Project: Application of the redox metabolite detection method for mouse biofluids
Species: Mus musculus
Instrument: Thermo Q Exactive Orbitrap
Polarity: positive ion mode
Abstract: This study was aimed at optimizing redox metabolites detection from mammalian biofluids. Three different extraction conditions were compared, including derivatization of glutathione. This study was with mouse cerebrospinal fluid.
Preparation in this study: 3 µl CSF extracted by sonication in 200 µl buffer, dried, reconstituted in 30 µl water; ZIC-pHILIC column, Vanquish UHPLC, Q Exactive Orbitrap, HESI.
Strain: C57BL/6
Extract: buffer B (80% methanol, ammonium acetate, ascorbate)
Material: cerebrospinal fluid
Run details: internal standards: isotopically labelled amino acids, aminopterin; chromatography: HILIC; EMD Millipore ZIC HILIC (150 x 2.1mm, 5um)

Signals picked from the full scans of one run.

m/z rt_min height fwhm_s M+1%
284.294 10.27 1.9e4 9 -
126.103 10.31 5.5e4 31 -
98.984 10.31 4.7e4 113 -
425.287 10.31 4.4e4 29 -
124.041 10.31 3.7e4 15 -
126.055 10.31 2.9e4 32 -
685.202 10.31 2.4e4 9 -
518.432 10.31 2.3e4 9 -
136.950 10.34 7.2e4 77 -
191.066 10.34 4.3e4 24 -
512.415 10.34 3.4e4 11 -
118.068 10.34 2.4e4 35 -
195.974 10.34 2.4e4 56 -
234.149 10.38 2.5e4 26 -
155.154 10.38 1.9e4 9 -
215.164 10.38 1.9e4 9 -
185.117 10.38 1.8e4 11 -
230.066 10.42 3.6e4 18 -
166.046 10.42 3.1e4 119 -
248.042 10.42 2.8e4 9 -
220.177 10.42 2.6e4 31 -
229.235 10.42 2.4e4 31 -
240.096 10.42 2.2e4 26 -
293.009 10.45 4.4e4 13 -
299.121 10.45 3.8e4 9 -
251.041 10.45 3.5e4 11 -
233.174 10.45 2.6e4 15 -
183.102 10.45 2.2e4 20 -
185.154 10.45 1.8e4 13 -
124.040 10.49 3.1e4 11 -
203.988 10.49 3.1e4 9 -
466.939 10.49 3.0e4 9 -
166.972 10.49 2.7e4 15 -
317.149 10.49 2.5e4 31 -
614.482 10.49 2.5e4 18 -
111.055 10.49 2.4e4 31 -
126.055 10.49 2.3e4 11 -
260.938 10.49 2.2e4 11 -
350.928 10.49 1.9e4 11 -
422.962 10.49 1.9e4 11 -
172.980 10.52 7.6e4 20 -
210.022 10.52 6.7e4 20 -
444.957 10.52 5.8e4 13 -
416.959 10.52 5.5e4 13 -
252.009 10.52 5.3e4 15 -
293.084 10.52 4.5e4 15 -
278.940 10.52 4.3e4 22 -
226.000 10.52 3.4e4 20 -
279.974 10.52 3.3e4 18 -
336.310 10.52 3.1e4 26 -
708.487 10.52 3.0e4 20 -
147.998 10.52 2.9e4 11 -
190.050 10.52 2.6e4 26 -
197.154 10.52 2.4e4 15 -
309.227 10.52 2.4e4 9 -
127.087 10.52 2.3e4 9 -
266.946 10.52 2.2e4 15 -
752.513 10.52 2.2e4 15 -
238.956 10.52 2.2e4 13 -
300.921 10.52 1.9e4 9 -
143.154 10.52 1.8e4 15 -
256.175 10.52 1.8e4 11 -
198.001 10.52 1.8e4 11 -
422.975 10.56 7.9e4 20 -
142.026 10.56 4.2e4 15 -
124.041 10.56 4.1e4 31 -
237.169 10.56 3.2e4 22 -
164.008 10.56 2.9e4 9 -
135.080 10.56 2.9e4 31 -
284.944 10.56 2.8e4 9 -
179.064 10.56 2.8e4 74 -
180.110 10.56 2.7e4 35 -
125.096 10.56 2.7e4 44 -
277.179 10.56 2.7e4 11 -
173.154 10.56 2.4e4 37 -
146.165 10.56 2.2e4 22 -
143.082 10.60 2.6e4 11 -
273.991 10.60 2.6e4 15 -
211.169 10.60 2.6e4 15 -
123.080 10.60 2.0e4 9 -
251.047 10.60 1.9e4 9 -
380.241 10.63 5.0e4 70 -
168.123 10.63 3.5e4 42 -
261.120 10.63 3.4e4 39 -
143.107 10.63 3.3e4 67 -
142.969 10.63 3.2e4 13 -
106.086 10.63 3.2e4 44 -
222.112 10.63 2.9e4 24 -
164.128 10.63 2.5e4 9 -
124.112 10.63 2.1e4 13 -
225.196 10.63 2.0e4 11 -
74.114 10.63 1.9e4 11 -
278.268 10.63 1.9e4 18 -
203.053 10.67 7.5e4 11 -
246.060 10.67 5.4e4 18 -
170.129 10.67 3.2e4 48 -
493.408 10.67 2.9e4 11 -
400.305 10.67 2.6e4 13 -
157.170 10.67 2.5e4 11 -
405.299 10.67 2.3e4 9 -
186.185 10.67 2.3e4 28 -
142.134 10.67 2.0e4 9 -
74.099 10.71 4.9e4 11 -
120.987 10.71 4.9e4 15 -
335.073 10.71 3.0e4 9 -
116.107 10.71 2.9e4 48 -
476.321 10.71 2.8e4 35 -
226.159 10.71 2.8e4 33 -
297.058 10.71 2.5e4 24 -
142.086 10.71 2.2e4 9 -
452.986 10.74 6.1e4 20 -
446.969 10.74 4.5e4 11 -
185.092 10.74 2.8e4 11 -
175.112 10.74 2.7e4 26 -
122.060 10.74 2.4e4 22 -
74.060 10.74 2.2e4 11 -
277.179 10.74 1.6e4 11 -
305.268 10.78 3.3e4 50 -
546.463 10.78 3.0e4 18 -
312.228 10.78 2.9e4 26 -
336.310 10.78 2.8e4 15 -
120.044 10.78 2.8e4 24 -
336.105 10.78 2.7e4 18 -
372.951 10.78 2.6e4 39 -
229.235 10.78 2.5e4 15 -
464.143 10.78 2.5e4 24 -
109.101 10.78 2.4e4 13 -
212.164 10.78 2.3e4 26 -
260.044 10.78 1.8e4 9 -
144.102 10.82 4.2e4 20 -
340.267 10.82 3.8e4 61 -
138.055 10.82 3.0e4 24 -
329.029 10.82 2.8e4 11 -
107.070 10.82 2.5e4 13 -
158.118 10.82 2.4e4 15 -
614.482 10.82 2.4e4 11 -
194.154 10.82 2.3e4 15 -
180.102 10.82 2.2e4 20 -
298.346 10.82 2.1e4 9 -
504.981 10.85 8.4e4 22 -
461.002 10.85 7.0e4 15 -
200.040 10.85 6.9e4 22 -
498.960 10.85 4.4e4 24 -
174.992 10.85 4.2e4 59 -
574.956 10.85 2.7e4 9 -
734.978 10.85 2.4e4 9 -
411.061 10.85 2.1e4 9 -
372.940 10.85 1.9e4 9 -
244.066 10.85 1.7e4 11 -
454.998 10.89 7.7e4 13 -
294.007 10.89 7.3e4 39 -
216.018 10.89 7.3e4 31 -
268.967 10.89 7.0e4 28 -
257.044 10.89 5.4e4 26 -
706.983 10.89 5.2e4 11 -
165.051 10.89 5.0e4 28 -
580.322 10.89 4.9e4 28 -
374.062 10.89 4.4e4 44 -
241.067 10.89 4.1e4 26 -
246.985 10.89 3.7e4 13 -
364.136 10.89 3.3e4 22 -
535.264 10.89 3.3e4 46 -
117.102 10.89 3.0e4 18 -
728.964 10.89 2.9e4 15 -
317.149 10.89 2.8e4 20 -
193.002 10.89 2.6e4 9 -
280.104 10.89 2.5e4 35 -
143.082 10.89 2.4e4 13 -
389.017 10.89 2.3e4 9 -
691.004 10.89 2.1e4 9 -
126.091 10.89 1.8e4 20 -
170.117 10.89 1.8e4 20 -
230.175 10.89 1.7e4 15 -
154.134 10.89 1.6e4 9 -
383.013 10.93 3.3e4 11 -
109.101 10.93 2.7e4 9 -
290.948 10.93 2.7e4 28 -
144.065 10.93 2.6e4 33 -
436.933 10.93 2.4e4 9 -
162.998 10.96 7.4e4 22 -
322.295 10.96 3.3e4 88 -
222.112 10.96 2.0e4 9 -
490.124 11.00 5.5e4 18 -
351.066 11.00 4.9e4 15 -
196.982 11.00 4.7e4 28 -
452.002 11.00 3.6e4 9 -
122.096 11.00 2.5e4 24 -
160.120 11.00 2.4e4 57 -
185.092 11.00 2.4e4 44 -
127.075 11.00 2.1e4 42 -
243.980 11.04 4.3e4 13 -
356.966 11.04 3.8e4 22 -
106.086 11.04 2.8e4 15 -
233.174 11.04 2.8e4 31 -
160.181 11.04 2.7e4 44 -
154.086 11.04 2.6e4 13 -
127.112 11.04 2.5e4 9 -
138.091 11.04 2.5e4 22 -
445.985 11.04 2.4e4 11 -
512.106 11.04 2.2e4 9 -
